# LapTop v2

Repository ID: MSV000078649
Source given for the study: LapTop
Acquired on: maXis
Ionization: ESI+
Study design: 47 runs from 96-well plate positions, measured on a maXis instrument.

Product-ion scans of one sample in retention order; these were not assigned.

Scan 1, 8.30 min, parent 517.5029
m/e        norm. int.
---------------------
105.0939   848
119.1142   993
123.0618   740
147.9968   704
176.1107   794
184.9489   758
185.9265   776
198.0100   830
198.9595   722
199.1250   920
221.9405   1173
225.0681   830
231.1560   722
231.9821   975
233.1670   10000
234.1716   2311
234.2046   830
235.1810   5796
253.1020   776
260.0588   776
262.3149   920
262.9272   830
407.3708   704
475.3822   722
477.5222   776
515.4680   1011
515.5087   1101
515.5626   740

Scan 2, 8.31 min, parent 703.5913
m/e        norm. int.
---------------------
159.0284   149
226.9995   592
264.3159   142
274.2025   173
361.3209   161
363.0056   217
365.2097   192
417.3194   147
418.3267   250
431.0084   154
445.3373   173
499.0034   152
559.5189   164
625.1979   152
638.9467   147
639.5850   260
640.5781   250
640.5925   366
642.5610   147
683.6148   142
699.6516   195
700.0128   147
700.6245   1092
700.7491   156
701.1190   474
701.6521   1109
701.9316   192
703.5876   10000

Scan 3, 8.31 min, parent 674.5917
m/e        norm. int.
---------------------
227.0029   571
252.9375   242
266.0171   652
267.0156   345
317.2408   324
395.3316   263
417.3107   382
524.4232   255
605.9316   271
607.5966   526
619.5869   308
639.6270   279
640.5858   10000
641.0865   8408
641.3401   304
641.5891   5850
642.0013   271
642.0914   1572
642.5933   673
654.2583   255
655.8768   300
656.7189   246
669.2624   296
671.6086   452
671.6404   1437
672.5688   435
672.6093   476
672.6447   484

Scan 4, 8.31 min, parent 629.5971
m/e        norm. int.
---------------------
115.1381   5450
117.1185   4220
173.1938   10000
174.1933   2890
185.1733   3821
214.2021   3223
227.0007   2923
231.2486   6014
243.2356   3655
305.2478   2592
313.2703   2691
327.2842   2526
345.2873   4883
348.3600   2492
349.2779   2625
369.3755   3454
387.3547   2392
413.3991   2425
427.3953   4751
445.4035   5216
503.4674   2492
543.4963   2592
545.4753   2592
561.5230   3887
595.5328   2492
597.5364   3124
626.5438   2458
627.6061   6080

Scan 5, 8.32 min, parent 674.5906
m/e        norm. int.
---------------------
130.0128   173
184.2387   124
200.1537   128
218.1736   170
226.9966   134
266.0201   246
287.2020   138
299.1869   221
417.3132   290
606.5999   126
609.5617   156
619.0150   120
637.9316   120
639.5764   150
640.5749   10000
640.7354   175
641.0775   6553
641.2689   154
641.3760   227
641.5794   3406
642.0783   803
642.5713   286
643.0819   215
671.6249   175
672.6225   168
672.6307   193
672.8898   128
674.5990   473

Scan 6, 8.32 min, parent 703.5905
m/e        norm. int.
---------------------
158.9943   3601
226.9994   8311
266.0208   1890
294.9898   2066
295.0148   1612
305.1978   1436
361.3034   1864
362.9995   2444
365.2094   1838
373.3093   1460
392.1305   1460
417.3114   3700
418.3073   1789
419.3214   2014
431.0028   1890
445.3381   2871
626.1851   1460
633.7868   1612
634.5707   2066
634.6183   1737
640.5809   4860
641.0814   3275
683.6066   1561
700.6227   10000
700.9532   2014
701.1722   1789
701.6372   9193
701.7712   1561

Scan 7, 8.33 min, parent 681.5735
m/e        norm. int.
---------------------
253.1558   2234
262.1635   2614
281.2679   2500
317.2738   3485
365.2125   3182
366.2278   2120
381.3139   2234
399.2865   3144
550.4995   2992
604.0214   2084
611.5508   3068
613.0674   2424
626.8669   2348
639.1987   2234
640.5731   6856
641.0824   3675
641.5731   6401
648.5657   2084
658.5814   2120
659.7092   2196
660.8794   2272
677.6190   2954
678.1078   2804
678.5793   7426
678.8861   2424
679.0977   3675
679.6200   10000
679.8679   2234

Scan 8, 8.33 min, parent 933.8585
m/e        norm. int.
---------------------
120.1198   2936
159.0021   3806
190.1316   2717
226.9994   8587
235.1064   2717
252.9356   2826
266.0383   2880
280.2050   2773
309.1617   2773
323.2346   2990
361.2751   3207
441.3478   2717
499.0158   2880
543.3422   3207
591.4536   2717
649.5478   4349
650.5778   2936
650.8669   2773
685.6044   2717
852.9124   2990
879.7604   3533
916.7346   2773
920.4534   3913
930.2533   3043
930.8104   2990
930.8595   3263
931.8242   10000
931.8777   5653

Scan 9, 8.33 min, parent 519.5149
m/e        norm. int.
---------------------
184.9331   1022
213.8713   1215
219.0380   1326
233.1627   10000
234.1659   3564
235.1792   2126
236.1718   1050
245.1206   994
254.2803   884
261.1912   1271
261.2252   1077
262.1925   1160
281.9821   912
298.8125   912
360.3270   1050
377.3710   939
403.9013   1354
407.3278   3618
409.3368   912
452.3401   1050
457.4935   912
463.3943   994
490.3557   1050
509.0251   1409
515.4928   1299
516.5046   1215
517.3999   1050
517.4801   3010

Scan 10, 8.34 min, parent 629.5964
m/e        norm. int.
---------------------
115.1303   5195
117.1096   2217
173.1823   10000
174.1864   1550
185.1646   4558
214.1913   2078
226.9913   2542
231.2309   6079
232.2382   2698
233.2147   1488
243.2128   2759
289.2807   2341
313.2425   2559
345.2635   1613
369.3233   2388
371.2973   2744
372.3099   1613
373.2559   1581
387.3393   3101
429.3571   4683
443.3695   1953
445.3819   2512
487.4037   3069
503.4383   2310
543.4678   4309
545.4493   1798
626.5784   1628
627.5807   1923

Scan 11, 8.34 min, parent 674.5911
m/e        norm. int.
---------------------
226.9927   132
266.0101   182
402.3614   101
473.4534   108
639.5508   157
640.0409   214
640.2558   119
640.2989   118
640.4764   148
640.5514   10000
640.8734   119
641.0508   9268
641.3964   119
641.5522   3689
642.0554   1003
642.5548   431
643.0547   193
652.0486   150
653.5391   150
671.0358   137
671.5930   204
672.0317   106
672.6016   246
674.5834   209

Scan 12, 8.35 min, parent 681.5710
m/e        norm. int.
---------------------
143.1640   2027
337.3331   1858
358.2430   1992
365.1929   5438
385.3239   1924
394.2968   1924
417.8348   2263
460.3972   1858
475.4409   1824
491.3401   2061
503.4350   1892
558.7426   2297
604.0114   1790
635.8351   1924
640.5562   5405
641.0494   10000
657.8500   1892
660.5969   1790
664.7946   1992
677.6051   1992
678.0750   2905
678.2822   2703
678.5849   3242
678.9434   1892
679.0635   2297
679.2958   1824
679.5752   3784
679.9231   2432

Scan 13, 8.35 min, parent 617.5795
m/e        norm. int.
---------------------
95.1020    1268
135.1353   1197
138.0824   1103
153.1094   1150
184.1745   1268
195.1303   1385
211.1203   1174
239.2064   1338
261.1524   1056
280.3168   1103
295.2156   1244
315.2133   1150
317.2167   1103
330.8488   1338
333.2225   10000
361.2898   1103
365.1905   1150
390.2541   1103
391.3942   1361
459.3780   1174
488.3737   1127
502.4113   1103
534.0937   1080
550.5143   1691
582.5045   1197
614.5430   1127
615.5198   4951
615.5296   2722

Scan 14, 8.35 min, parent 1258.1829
m/e        norm. int.
---------------------
96.9473    4601
163.0575   4601
206.1399   5202
226.9884   5000
243.9818   4301
263.1712   5902
266.0071   10000
345.1389   4202
362.9807   4402
430.9916   4301
453.2949   4801
488.7605   5101
498.9909   4202
506.9516   5601
562.4952   4500
665.5742   4402
693.5659   5601
705.5895   4301
755.9958   4202
758.7048   4402
766.5413   4402
775.4642   4301
879.7303   5301
887.6754   5500
909.2645   5601
1005.7878  4902
1051.7920  4402
1256.1224  4402

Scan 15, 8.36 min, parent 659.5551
m/e        norm. int.
---------------------
137.1610   3766
219.2175   3835
224.1799   4449
226.9850   4176
232.9552   4109
233.1107   5479
266.0129   3766
309.3519   4039
319.2119   3698
347.2924   4039
378.2484   3698
387.1921   3903
401.2921   9247
405.3050   4382
421.3909   4039
459.4547   4176
523.4576   4176
582.5089   3835
597.5726   3835
625.5284   3766
639.9536   3835
655.5679   5273
656.5861   8629
657.0472   9382
657.5759   10000
657.6585   5547
657.9928   4109
658.0499   4929

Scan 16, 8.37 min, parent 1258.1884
m/e        norm. int.
---------------------
158.9928   4898
163.1037   6222
226.9930   8365
266.0172   10000
293.0089   5307
293.1825   4796
305.0306   5204
343.3391   6938
363.0007   7040
430.9948   5102
431.1812   4796
437.2851   4489
470.0237   4796
486.3138   4489
501.0090   5609
515.9319   4898
633.4772   4898
641.0826   5711
663.5923   4898
728.7309   4591
822.6946   5409
849.9241   4591
1028.7124  5102
1119.8054  4898
1194.4913  4591
1254.0272  6222
1255.0316  5307
1256.0673  7347

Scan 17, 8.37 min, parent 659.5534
m/e        norm. int.
---------------------
185.1726   2549
191.1408   2040
193.8225   2313
226.9996   2118
233.1213   6822
239.7439   2392
265.2748   2118
401.3147   3293
402.2949   3175
403.3233   2118
405.3987   2353
413.4744   2235
443.4278   2118
555.7620   2903
589.5545   2079
612.0887   2274
620.9965   2197
625.5640   2274
632.8567   2392
633.8777   2157
634.8910   4197
638.5256   2510
640.2270   2313
656.3075   2549
656.5809   4587
657.2452   2588
657.4899   3765
657.5862   10000

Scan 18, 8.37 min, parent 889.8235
m/e        norm. int.
---------------------
101.0782   4914
130.0254   4474
226.9933   6143
235.1689   4389
266.0157   10000
273.2004   4389
280.2098   4826
327.2744   4389
329.2993   4914
391.2974   5089
405.4147   4474
455.4341   4474
495.4694   4737
496.4304   5000
545.5374   5614
562.4767   4651
632.5551   5791
652.1976   5614
764.2347   4474
815.6029   4563
829.1297   5351
842.3579   4651
859.7968   6143
885.7968   5791
886.2298   4474
887.7192   6320
887.8118   9126
888.2681   7017

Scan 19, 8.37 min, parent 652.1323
m/e        norm. int.
---------------------
125.0818   3594
195.1759   3660
207.1331   3857
227.0047   5229
231.2302   3987
243.2111   4182
283.1502   3792
347.2338   3726
357.2359   3333
393.3219   5034
438.6876   3921
523.6893   3792
618.5450   4836
619.0540   4707
619.5533   3269
624.9473   4182
631.8166   3857
634.7642   4314
639.5191   3921
648.5674   4641
648.6223   7646
648.8906   3269
649.0703   5229
649.1895   3726
649.5087   3857
649.5728   8760
649.6202   10000
650.5646   5752

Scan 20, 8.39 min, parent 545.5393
m/e        norm. int.
---------------------
69.0189    389
89.9969    458
107.1124   837
109.0957   536
120.1171   506
124.9867   526
135.1571   604
137.0945   428
145.1425   750
151.1182   428
151.1573   448
163.1573   438
180.2005   477
188.0009   409
218.8619   438
220.9527   506
231.9408   555
235.1927   837
237.0568   828
251.2373   594
261.2177   10000
262.2201   2688
291.2771   409
368.4186   506
432.4494   380
501.4432   438
503.4625   419
543.5413   692

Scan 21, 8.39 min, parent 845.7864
m/e        norm. int.
---------------------
159.0048   4579
198.0293   3465
265.2237   3399
266.0316   3792
305.2894   3531
365.2686   3662
477.3972   3662
544.4882   3399
552.1999   3728
562.5052   3465
563.5159   3857
587.5083   4904
619.6318   3857
640.6246   3399
645.5967   10000
646.6071   4513
649.1069   3662
693.1551   3662
717.3637   3596
768.4216   3531
777.7552   4184
779.7672   3596
809.7572   3531
815.7814   4838
841.8881   4447
843.8063   9158
843.8728   5425
844.0906   3792

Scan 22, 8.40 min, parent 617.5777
m/e        norm. int.
---------------------
107.0806   1496
133.1233   1462
137.1341   1562
151.1500   1429
167.1615   1496
205.0996   1496
209.1716   1528
231.2386   1628
258.3062   1661
264.2497   1429
290.2632   1595
301.2721   1462
333.2581   10000
334.2642   2326
335.2754   1429
361.3325   1595
366.4097   1595
457.4400   1496
502.4367   2858
531.5220   2194
546.5679   1994
595.4865   1595
610.1047   1528
614.6022   2991
615.0218   2493
615.5388   2858
615.6016   4053
616.0377   1795

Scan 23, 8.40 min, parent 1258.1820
m/e        norm. int.
---------------------
139.1208   3952
209.1400   3712
221.1686   3630
227.0128   10000
266.0337   6051
268.0326   4354
352.9869   3630
363.0251   6857
392.3348   3712
454.0691   5000
470.0476   3712
500.9579   4437
502.4947   4354
543.4863   3551
545.3888   3551
561.5670   4114
572.4869   4354
599.0490   3873
599.5650   3551
657.5958   4677
661.5949   3630
779.9363   3630
809.2932   3873
814.4724   4032
985.8099   3468
995.2922   3468
1101.9539  3630
1169.0471  3712

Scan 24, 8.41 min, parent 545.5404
m/e        norm. int.
---------------------
65.9281    290
97.0869    326
99.9330    333
105.0974   290
110.0974   377
111.1181   304
121.0448   311
121.1279   362
128.9208   355
129.1060   362
134.1550   362
135.1543   326
137.1405   290
145.1382   623
151.1212   311
161.1757   427
163.1553   492
163.1829   304
179.1815   304
239.1948   297
261.2165   10000
262.2194   1956
267.2279   333
279.2587   297
389.3609   435
418.4524   326
505.3766   333
542.5480   297

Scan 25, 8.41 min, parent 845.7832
m/e        norm. int.
---------------------
130.0193   1853
191.1655   2200
193.1365   1853
227.0170   2200
233.1468   1970
289.2160   2047
301.2605   1892
333.2574   2510
429.3832   2047
431.3814   2200
459.3755   1970
545.5631   2008
561.4374   2124
568.4520   2394
619.5649   2084
640.6503   2200
641.0906   2239
645.6087   2433
647.6256   1970
732.6106   1930
746.7252   2200
785.7645   2047
808.2211   2239
809.2630   2665
818.2477   2471
841.7761   3553
842.8253   3282
843.7925   10000

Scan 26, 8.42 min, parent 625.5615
m/e        norm. int.
---------------------
102.1158   2911
102.8486   2718
107.9937   3009
115.1443   4127
173.1999   10000
185.1868   7813
214.2166   5047
227.0139   5629
243.2533   3059
289.3141   3542
290.3400   3009
314.2800   3883
345.2967   4272
427.4115   4658
429.3954   3688
430.4053   2960
445.4399   2911
485.5281   3350
559.5355   3009
561.5602   4902
581.5610   2718
589.5850   2911
602.5634   5386
603.1080   3009
619.6194   2766
621.6531   3834
622.4790   2669
623.6064   6408

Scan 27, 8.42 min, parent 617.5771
m/e        norm. int.
---------------------
111.1131   2982
221.1500   2754
223.1533   2202
227.0024   2019
236.9181   2064
261.2172   2064
271.2415   2111
277.2219   2432
307.2783   4725
332.6986   2936
333.2552   10000
334.2609   4681
335.2646   2202
343.3269   2019
359.3036   3029
361.2904   2202
362.2858   2019
364.3185   2523
371.3210   2111
417.4807   2294
494.4891   2202
502.2654   2064
546.5018   2340
581.5562   2248
597.0574   2248
615.5978   5322
615.6434   4818
615.6912   3441

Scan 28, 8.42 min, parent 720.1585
m/e        norm. int.
---------------------
135.0341   1470
159.0142   1758
203.1999   1584
227.0136   2132
311.0975   1844
318.2693   1816
362.3464   1499
377.3337   1528
403.3242   1499
406.4174   1470
501.5302   1584
505.5286   2103
555.2628   1844
563.5908   1584
567.7315   1499
632.6635   1816
639.6490   1671
640.6074   10000
641.1062   2305
641.6217   1729
642.5645   1470
649.6688   2305
679.3055   1584
697.6046   1470
716.7109   2853
717.6870   8527
717.7950   2132
718.2888   1758

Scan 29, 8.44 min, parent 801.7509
m/e        norm. int.
---------------------
159.0010   334
227.0045   353
295.2214   265
307.2297   260
335.2888   283
361.2756   483
365.3184   251
433.3336   255
443.3509   255
443.3802   293
492.3923   255
515.4615   283
519.4183   344
543.4401   307
548.4699   255
561.5559   279
601.5206   330
618.5761   269
653.6111   297
711.4857   274
742.3727   255
745.6761   293
779.9991   297
798.7162   358
799.2048   358
799.7166   544
799.7570   450
801.7487   10000

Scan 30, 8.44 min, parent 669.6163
m/e        norm. int.
---------------------
159.0018   397
173.1344   382
227.0000   726
233.2088   389
249.9653   464
266.0260   711
303.2585   374
311.3614   404
363.0139   756
387.3010   486
411.3484   501
418.3474   486
470.0259   516
533.3763   382
535.5141   531
632.5623   606
633.0896   382
640.5845   5249
641.0823   2043
649.2485   404
649.5908   546
658.6490   397
666.5866   419
666.6591   539
667.0855   389
667.5216   471
667.6027   861
669.6181   10000

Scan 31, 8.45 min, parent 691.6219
m/e        norm. int.
---------------------
105.1332   750
227.0042   1647
266.0216   1118
295.1647   765
389.3349   1044
405.3307   853
422.0124   765
433.3438   823
536.5132   912
556.3198   794
560.8224   750
602.0204   897
625.5397   765
633.6181   1030
638.5483   765
640.5791   1412
641.0840   1912
641.6003   1500
651.6197   1471
658.2051   750
673.2335   912
688.0901   941
688.5015   838
688.6270   2971
689.1215   779
689.6465   3472
689.9279   941
691.6252   10000

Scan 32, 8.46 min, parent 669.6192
m/e        norm. int.
---------------------
109.0935   1516
111.1134   1311
149.0919   1492
227.0068   4910
261.1709   1595
266.0323   2906
329.2432   1595
334.0272   1311
385.2818   2186
388.3442   1311
402.0261   2545
417.3274   1800
468.3895   1388
476.0601   1311
493.5257   1311
600.9716   1311
633.2379   1440
640.6027   10000
641.0974   5271
644.1337   1542
645.8105   1337
648.5069   1542
649.2759   1465
664.2192   1620
666.6016   2135
666.6592   1800
667.0961   2005
667.6355   2212

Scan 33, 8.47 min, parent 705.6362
m/e        norm. int.
---------------------
159.0053   2127
213.2381   1323
227.0067   8413
266.0327   2151
309.7765   1418
363.0198   2765
365.2264   3285
375.3171   1347
418.3289   1985
420.3733   1631
431.0271   1654
450.8885   1371
545.5553   1323
593.3808   1300
640.5950   1985
663.6110   1985
669.2669   1536
669.6361   7637
670.1279   4254
670.3786   1394
670.6322   3309
693.5921   1560
701.5968   1654
701.6926   1820
702.6664   2883
702.6767   3285
703.6810   10000
703.9435   1300

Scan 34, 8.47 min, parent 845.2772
m/e        norm. int.
---------------------
108.9046   3729
121.0179   3617
143.1283   3445
149.1308   3332
165.1371   3729
197.1658   3332
215.1385   3051
227.0070   5989
255.1257   3051
266.0215   4633
475.4094   2995
508.5262   3051
551.5217   3220
561.4695   2995
587.4795   3898
663.7119   3504
731.8674   3107
808.7625   5877
813.7583   2881
815.7507   2938
816.0745   3220
826.3552   3051
829.7545   3107
841.7510   5255
841.8047   3107
842.7667   4011
843.6752   3332
843.7650   10000

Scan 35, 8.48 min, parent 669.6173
m/e        norm. int.
---------------------
159.0072   5475
177.1602   2672
227.0113   5732
235.1932   2802
266.0310   6079
283.3424   2974
311.3761   2802
363.0272   4700
378.3516   2846
417.3341   10000
632.6071   3320
640.6205   6464
641.1144   8495
643.9314   2846
644.2465   2672
653.5915   2932
666.6429   3576
666.9490   3536
667.6303   6464
667.6432   7760

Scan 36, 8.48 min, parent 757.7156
m/e        norm. int.
---------------------
130.0258   8840
201.0047   6589
219.0655   4651
227.0141   6434
263.2005   6977
266.0295   5580
273.0045   4187
345.2949   9616
359.3030   4110
363.0241   4963
401.3362   8840
402.3299   6977
403.3534   5041
431.3763   5347
447.3891   5425
463.5332   4342
501.4215   10000
502.4151   5196
503.4258   9379
511.5164   4420
557.5000   5502
557.5951   4495
632.1675   5347
660.6389   4342
726.1981   5347
739.6522   5041
755.7070   7831
755.8701   5502

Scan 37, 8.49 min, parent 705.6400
m/e        norm. int.
---------------------
159.0026   2419
216.9806   842
227.0109   4625
243.7419   796
249.2432   811
266.0303   1087
312.9712   949
363.0222   1608
365.2343   1409
421.3469   1087
421.3836   995
431.0334   827
441.0810   949
640.6141   1195
658.5852   827
659.2419   827
669.6451   10000
670.1462   9662
670.6436   5819
671.1477   1761
671.6514   1424
684.6082   811
701.6777   1195
702.3245   1806
702.6820   1409
702.9736   2006
703.3096   1699
703.6953   2725

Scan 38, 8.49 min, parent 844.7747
m/e        norm. int.
---------------------
106.0960   4622
137.0977   5000
201.0075   5093
227.0112   7546
266.0309   10000
365.2266   5093
393.3513   4526
479.4700   5753
482.4499   4811
489.4377   4622
617.0536   6509
637.1022   5186
662.9337   5186
723.9757   5564
777.7958   6131
799.4030   4715
808.2827   4622
809.2419   6131
815.7353   7924
824.5571   4622
836.2467   4622
840.7261   4811
841.0648   6883
841.3691   4715
841.8000   5849
841.8289   6979
842.8716   4811
843.2717   4526

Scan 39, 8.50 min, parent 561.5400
m/e        norm. int.
---------------------
123.1159   3151
133.1357   2604
137.1675   2809
164.9660   2740
175.1595   2671
184.1576   2809
219.9759   2467
250.1707   3220
251.2054   3356
263.2424   2946
265.2402   3220
277.2095   2671
279.2282   3082
280.2204   3906
307.6779   2671
321.2436   2671
331.2904   3562
340.8784   2671
437.1305   3151
479.5103   4453
488.5626   3426
495.5280   3562
501.4733   2876
505.4357   2740
516.5482   2535
519.5175   2876
559.6663   10000
560.0161   3220

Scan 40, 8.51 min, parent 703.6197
m/e        norm. int.
---------------------
226.9984   2576
266.0140   428
287.2065   398
294.9930   444
363.0005   1255
417.3017   1002
418.3105   537
419.3305   320
420.3241   485
431.0008   552
445.3482   331
447.3541   392
519.8871   325
578.4350   325
607.5588   377
633.5468   356
658.5508   310
669.5991   10000
670.0981   7417
670.6017   3850
671.0997   1017
671.5934   470
672.9277   331
683.9092   537
691.5223   336
700.6382   996
701.6300   2220
701.7075   465

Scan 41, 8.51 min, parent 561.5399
m/e        norm. int.
---------------------
107.0683   4083
121.0273   4387
145.8463   4387
175.1823   4287
202.0983   4387
217.1189   4083
249.1611   9284
261.1927   3980
275.1756   4287
276.2228   4083
277.1887   6632
279.2057   5917
307.2290   4287
337.1726   6431
365.1877   4184
406.3561   4696
439.6877   3980
493.4749   4184
494.5048   4184
497.4676   4593
505.4297   4696
528.4739   6632
553.5981   5510
558.3198   3980
559.4981   10000
559.6288   4184
559.9938   3980
560.0362   6431

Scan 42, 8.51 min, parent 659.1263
m/e        norm. int.
---------------------
115.1326   3008
115.1562   2102
156.9632   2391
173.1890   6738
185.1739   4094
206.1811   2174
214.1998   2861
227.0310   2065
231.2371   3079
266.0137   2319
289.2872   2428
363.3075   3188
371.3130   3188
401.3046   8335
402.3159   3950
445.4034   2898
487.4222   4385
509.4838   2537
592.6030   2319
639.4924   2137
639.9401   2029
642.7805   2174
655.5851   2861
655.6221   2319
655.6459   2537
656.0502   2463
657.0778   4565
657.6074   10000

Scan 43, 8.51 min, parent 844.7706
m/e        norm. int.
---------------------
151.1409   4171
158.9887   6770
186.1372   4331
191.9471   3937
226.9996   10000
266.0135   6141
266.2214   3937
327.2167   3937
346.9596   4249
362.9906   4093
365.2081   4171
421.2582   4721
430.9926   3937
479.4705   4331
532.5274   3937
602.5568   3937
669.5942   4721
686.9697   3937
810.4089   5194
818.7350   4093
819.3440   4093
836.2739   4803
841.2324   4093
841.7516   6926
841.7708   7480
842.1945   4015
842.7308   5194
843.2187   4249

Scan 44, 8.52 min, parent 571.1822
m/e        norm. int.
---------------------
47.0338    5181
159.0004   6544
175.1507   3819
180.9698   3909
198.0059   3819
226.9974   10000
227.2318   4728
235.2450   4181
252.9484   4091
266.0203   6637
306.0207   3819
315.2158   5637
316.2215   4272
318.2713   4909
351.3405   4363
414.4641   4000
445.3980   3909
475.4598   3909
485.3012   4544
500.4704   6906
503.3217   5453
505.4895   7906
506.4883   5544
547.8342   4091
568.5282   5000
569.4484   3819
569.5321   6906

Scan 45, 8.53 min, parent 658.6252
m/e        norm. int.
---------------------
115.0964   1543
115.1317   3403
117.1123   2004
173.1858   4629
185.1669   2078
214.1936   2893
231.2371   2139
243.2172   1021
311.2733   2017
313.2571   1021
369.3347   862
371.3231   1555
401.3023   10000
402.2991   1653
403.3166   1494
429.3589   1106
485.4312   1179
503.4450   1251
561.4895   984
612.9675   875
617.5509   862
626.0375   1094
655.0649   923
655.5620   3110
656.0712   875
656.5469   1398
657.0424   1057
657.0823   1737

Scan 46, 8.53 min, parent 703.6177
m/e        norm. int.
---------------------
158.9947   400
209.1114   169
226.9922   1170
227.0368   179
266.0065   308
294.9875   261
362.9859   290
365.2036   242
430.9868   287
546.9214   174
634.5228   174
637.5459   195
659.2067   166
668.4411   224
668.5731   501
669.0563   224
669.5846   10000
669.7272   203
669.7744   269
670.0864   7368
670.5875   2976
671.0898   1344
671.2578   179
671.5983   287
700.5803   264
700.6389   184
701.6237   894
703.6133   580

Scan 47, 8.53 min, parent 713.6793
m/e        norm. int.
---------------------
131.1107   2464
141.0846   2808
158.9965   3399
160.1577   2513
171.1698   2513
226.9931   3596
266.0105   3252
308.1020   2562
317.2477   2611
345.2584   2365
389.3410   3940
411.2614   2365
413.3369   2365
417.3084   2957
430.3513   2513
542.4290   2513
549.5149   2709
606.0305   2611
616.3495   2464
622.7099   3399
629.5223   3203
669.5838   4239
670.0893   10000
670.5874   5124
677.5445   2414
695.6226   2611
711.6015   2365
711.6956   3795

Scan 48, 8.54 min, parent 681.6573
m/e        norm. int.
---------------------
96.1086    4812
173.1811   3759
185.1635   4660
214.1827   3834
267.1630   8119
280.0013   3984
299.2310   4285
329.2747   3834
337.1638   6163
361.3033   3834
401.3078   7969
461.1167   4059
474.3541   3984
613.5907   6313
614.5763   4887
624.2640   4812
635.7240   4059
647.5800   3909
648.0544   5263
658.5533   4660
661.8541   3909
677.9535   5863
678.3151   3909
678.6091   6763
679.0762   6163
679.4982   4210
679.5810   4510
679.6290   10000

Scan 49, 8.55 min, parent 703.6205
m/e        norm. int.
---------------------
158.9958   115
226.9910   446
227.9903   122
294.9854   106
365.1912   118
417.2936   204
430.9856   214
545.5033   111
551.4225   121
607.5071   106
637.5295   104
663.5705   173
668.5724   336
668.9109   114
669.0657   328
669.4724   128
669.5799   10000
669.6921   189
669.8880   185
670.0822   7441
670.4354   112
670.5824   3542
671.0849   1437
671.5853   465
672.0918   165
700.6042   132
701.6126   336
703.6230   386

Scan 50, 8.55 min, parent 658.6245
m/e        norm. int.
---------------------
115.1323   3498
117.1102   2715
157.1466   1761
173.1840   8317
174.1859   2592
175.1672   2176
185.1682   4599
214.1918   10000
231.2334   3008
233.2117   3864
243.2220   3570
289.2918   2861
369.3260   2251
371.3040   4427
387.3363   3350
401.2985   7314
402.3063   8071
429.3533   3472
445.3864   2837
487.4089   2005
543.4611   1859
589.5462   2519
619.5641   1883
626.0405   2201
655.0526   8608
655.5830   3816
656.0566   2029
656.5819   3277

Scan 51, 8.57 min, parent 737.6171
m/e        norm. int.
---------------------
130.0098   777
226.9926   2422
266.0128   1814
289.1870   1062
319.2614   739
362.9887   1489
402.0079   945
430.9888   1153
431.0779   803
648.3249   777
669.5808   10000
670.0830   6294
670.5823   3796
671.0705   1166
696.5632   751
699.5790   816
701.0841   803
705.6038   842
711.1006   907
713.3035   751
724.5984   764
733.6219   1166
734.6201   2617
734.7515   1101
735.4031   855
735.6151   2681
735.6768   1360
736.1066   816
